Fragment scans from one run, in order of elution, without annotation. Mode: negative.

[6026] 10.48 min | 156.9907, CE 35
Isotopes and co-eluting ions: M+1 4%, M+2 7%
**over 33%** 59.0135

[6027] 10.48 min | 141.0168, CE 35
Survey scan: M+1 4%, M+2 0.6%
**over 33%** 59.0135

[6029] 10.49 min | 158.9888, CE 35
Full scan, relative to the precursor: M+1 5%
**over 33%** 59.0135
**up to 8%** 61.0176

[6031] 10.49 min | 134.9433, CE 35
**over 33%** 58.9330 59.0135 59.0568 99.9254 110.0557 112.0911 113.9601 114.9819 120.1493

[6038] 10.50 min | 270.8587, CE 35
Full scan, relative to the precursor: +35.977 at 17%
**over 33%** 59.0134 66.0198 112.9676 132.9459 155.0753 248.2969

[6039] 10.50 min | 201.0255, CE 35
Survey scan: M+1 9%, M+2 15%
**over 33%** 59.0135
**8 to 33%** 59.2521 79.9389 104.5885 104.6527 113.4186 140.6073 167.1994

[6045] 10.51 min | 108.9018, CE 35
**over 33%** 67.0297 69.9589 90.0535 97.0804

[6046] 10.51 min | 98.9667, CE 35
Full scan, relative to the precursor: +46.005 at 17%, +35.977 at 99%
**over 33%** 59.0134 60.9927
**8 to 33%** 51.0398 59.2542 60.2244 67.7721 72.6003 75.7976

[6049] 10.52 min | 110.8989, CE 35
**over 33%** 66.0676 67.0296 96.1139

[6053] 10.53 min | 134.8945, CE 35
**over 33%** 59.0134 99.9253 134.8940
**8 to 33%** 53.0526 57.9766 119.9031

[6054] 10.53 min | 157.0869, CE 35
**over 33%** 59.0135

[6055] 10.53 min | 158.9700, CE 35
**over 33%** 59.0135
**up to 8%** 60.0168 61.0176

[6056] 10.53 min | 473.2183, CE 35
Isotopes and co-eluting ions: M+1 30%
**over 33%** 59.0135
**8 to 33%** 201.9453 249.1936 320.1982 323.7898 384.9255 448.9784

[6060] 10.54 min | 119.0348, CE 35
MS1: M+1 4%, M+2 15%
**over 33%** 59.0135

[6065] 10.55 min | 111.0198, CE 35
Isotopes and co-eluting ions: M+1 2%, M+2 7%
**over 33%** 57.4081 58.2811 59.2015 66.2591 66.9318 71.6061 73.6008 73.7615 79.1476 80.9350 97.1764 111.0194

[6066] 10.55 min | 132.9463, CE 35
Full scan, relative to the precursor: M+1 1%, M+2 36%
**over 33%** 59.0135 71.0134 115.0031
**8 to 33%** 85.5366 93.1564 104.2562 125.2743

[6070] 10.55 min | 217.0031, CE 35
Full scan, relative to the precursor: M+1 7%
**over 33%** 59.0135
**8 to 33%** 174.9920
**up to 8%** 85.0474 85.0879

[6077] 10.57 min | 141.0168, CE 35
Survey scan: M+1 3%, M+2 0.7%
**over 33%** 59.0135

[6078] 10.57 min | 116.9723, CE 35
**over 33%** 59.0135 59.0502 73.0290 77.1112

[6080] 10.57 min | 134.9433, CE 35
**over 33%** 59.0135 75.8821

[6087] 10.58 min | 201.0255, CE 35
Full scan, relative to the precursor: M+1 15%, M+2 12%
**over 33%** 59.0135
**8 to 33%** 50.8008 54.4818 67.9457 71.4466 74.6098 75.7932 93.2616

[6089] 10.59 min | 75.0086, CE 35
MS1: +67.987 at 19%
**over 33%** 52.4021 55.7473 63.3932 69.1807 69.2449 72.9799 75.0082

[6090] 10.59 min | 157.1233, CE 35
**over 33%** 59.0135

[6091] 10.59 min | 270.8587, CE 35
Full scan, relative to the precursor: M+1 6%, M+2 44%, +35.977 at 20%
**over 33%** 59.0134 124.0433 132.9461 170.2018 256.9992

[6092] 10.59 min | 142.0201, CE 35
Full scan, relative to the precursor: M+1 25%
**over 33%** 59.0135
**8 to 33%** 60.0167
**up to 8%** 50.0420 51.9311 63.0710 71.9874 89.1209 110.1058 140.0957

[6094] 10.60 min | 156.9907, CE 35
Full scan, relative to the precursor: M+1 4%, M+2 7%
**over 33%** 59.0135

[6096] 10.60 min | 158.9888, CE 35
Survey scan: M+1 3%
**over 33%** 59.0135
**up to 8%** 61.0177

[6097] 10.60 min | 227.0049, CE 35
**over 33%** 59.0135
**8 to 33%** 148.9728 166.9834
**up to 8%** 179.0716

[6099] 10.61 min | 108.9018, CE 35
**over 33%** 53.2520 72.1348 74.7556 77.0734 85.6785 92.6686

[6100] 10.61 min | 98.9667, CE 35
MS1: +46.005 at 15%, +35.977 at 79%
**over 33%** 60.9928
**8 to 33%** 57.9465 59.0134 61.9825 75.0471

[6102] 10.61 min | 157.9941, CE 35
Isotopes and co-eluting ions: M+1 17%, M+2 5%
**over 33%** 59.0135
**8 to 33%** 60.0168

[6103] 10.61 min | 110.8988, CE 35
**over 33%** 51.3328 51.3571 56.4632 60.8293 69.7335 78.1500 79.0688

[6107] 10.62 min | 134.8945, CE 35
**over 33%** 59.0135 107.0356 134.8943

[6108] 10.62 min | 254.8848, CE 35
**over 33%** 59.0135

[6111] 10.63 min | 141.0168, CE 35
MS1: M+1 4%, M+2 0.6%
**over 33%** 59.0135

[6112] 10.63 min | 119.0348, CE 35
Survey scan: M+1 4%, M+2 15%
**over 33%** 59.0136

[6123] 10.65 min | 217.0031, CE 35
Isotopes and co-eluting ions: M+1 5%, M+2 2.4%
**over 33%** 59.0135
**8 to 33%** 173.5435 174.9921
**up to 8%** 50.4441 51.0136 55.7869 63.3714 66.1617 96.8303 122.2999 172.2603

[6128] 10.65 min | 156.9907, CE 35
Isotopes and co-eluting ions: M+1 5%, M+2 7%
**over 33%** 59.0135

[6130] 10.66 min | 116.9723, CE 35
**over 33%** 59.0134 75.0085 84.9184 98.1206 99.9253 114.1110

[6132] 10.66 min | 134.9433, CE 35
**over 33%** 59.0133 65.9835 69.0713 99.9253
**8 to 33%** 83.9594 86.0826

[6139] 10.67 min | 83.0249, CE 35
**over 33%** 52.3482 83.0247

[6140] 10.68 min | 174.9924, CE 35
**over 33%** 59.0135
**8 to 33%** 58.0113 59.0149 69.8995 95.0789 100.9289

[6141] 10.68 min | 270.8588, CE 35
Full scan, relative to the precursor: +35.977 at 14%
**over 33%** 65.8976 93.0573 102.8535 166.0385 234.8280

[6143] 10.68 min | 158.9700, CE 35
**over 33%** 59.0135
**up to 8%** 60.0167 61.0176

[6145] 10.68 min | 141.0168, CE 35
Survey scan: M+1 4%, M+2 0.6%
**over 33%** 59.0135

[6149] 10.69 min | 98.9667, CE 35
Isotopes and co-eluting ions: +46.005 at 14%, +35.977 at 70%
**over 33%** 60.9928
**8 to 33%** 59.0134 72.3649 76.8990 90.2552

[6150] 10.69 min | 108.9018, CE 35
**over 33%** 50.9274 60.0407 64.2832 73.6168 75.1041 75.5077 102.1885

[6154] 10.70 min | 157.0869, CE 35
**over 33%** 59.0135

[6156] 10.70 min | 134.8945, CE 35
**over 33%** 50.9937 59.0134 89.9590 107.0358 134.8940

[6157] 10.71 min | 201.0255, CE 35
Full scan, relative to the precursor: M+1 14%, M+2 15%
**over 33%** 59.0136
**8 to 33%** 111.1028 123.1062 139.0495

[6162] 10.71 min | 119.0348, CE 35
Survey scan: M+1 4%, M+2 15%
**over 33%** 59.0135

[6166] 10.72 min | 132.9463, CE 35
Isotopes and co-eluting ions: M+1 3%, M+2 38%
**over 33%** 59.0135 115.0033
**8 to 33%** 69.0505 71.0133

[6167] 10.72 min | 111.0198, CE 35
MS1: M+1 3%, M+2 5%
**over 33%** 111.0195
**8 to 33%** 51.5966 56.7765 73.3193 78.0196 81.6785 105.4818

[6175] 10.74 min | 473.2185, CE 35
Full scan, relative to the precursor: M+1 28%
**over 33%** 59.0135
**8 to 33%** 62.0574 77.9110 119.1592 156.1517 249.2740 282.1201

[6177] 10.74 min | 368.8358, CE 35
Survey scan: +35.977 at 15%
**over 33%** 59.0135 73.0027 149.9789 149.9977 177.1276

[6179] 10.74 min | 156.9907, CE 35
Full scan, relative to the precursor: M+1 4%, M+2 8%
**over 33%** 59.0135

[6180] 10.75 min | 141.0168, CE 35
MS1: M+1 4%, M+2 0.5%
**over 33%** 59.0135

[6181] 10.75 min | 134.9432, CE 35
**over 33%** 52.9503 57.0325 59.0135 99.9253

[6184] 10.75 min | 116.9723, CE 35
**over 33%** 59.0133 63.4330 82.3471 88.5184
**8 to 33%** 52.9264 82.4978 99.1860

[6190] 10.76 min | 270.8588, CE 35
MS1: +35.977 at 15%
**over 33%** 55.9710 100.0952 132.0602 152.9951 178.8590 225.7903

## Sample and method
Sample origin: Vibrio cholerae
Acquired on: Thermo Fusion Orbitrap
Study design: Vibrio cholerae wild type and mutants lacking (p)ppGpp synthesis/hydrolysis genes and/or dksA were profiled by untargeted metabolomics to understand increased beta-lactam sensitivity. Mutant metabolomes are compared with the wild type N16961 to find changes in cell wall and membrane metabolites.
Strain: N16961 background
Method: hilic neg
Material: bacterial cells
Sample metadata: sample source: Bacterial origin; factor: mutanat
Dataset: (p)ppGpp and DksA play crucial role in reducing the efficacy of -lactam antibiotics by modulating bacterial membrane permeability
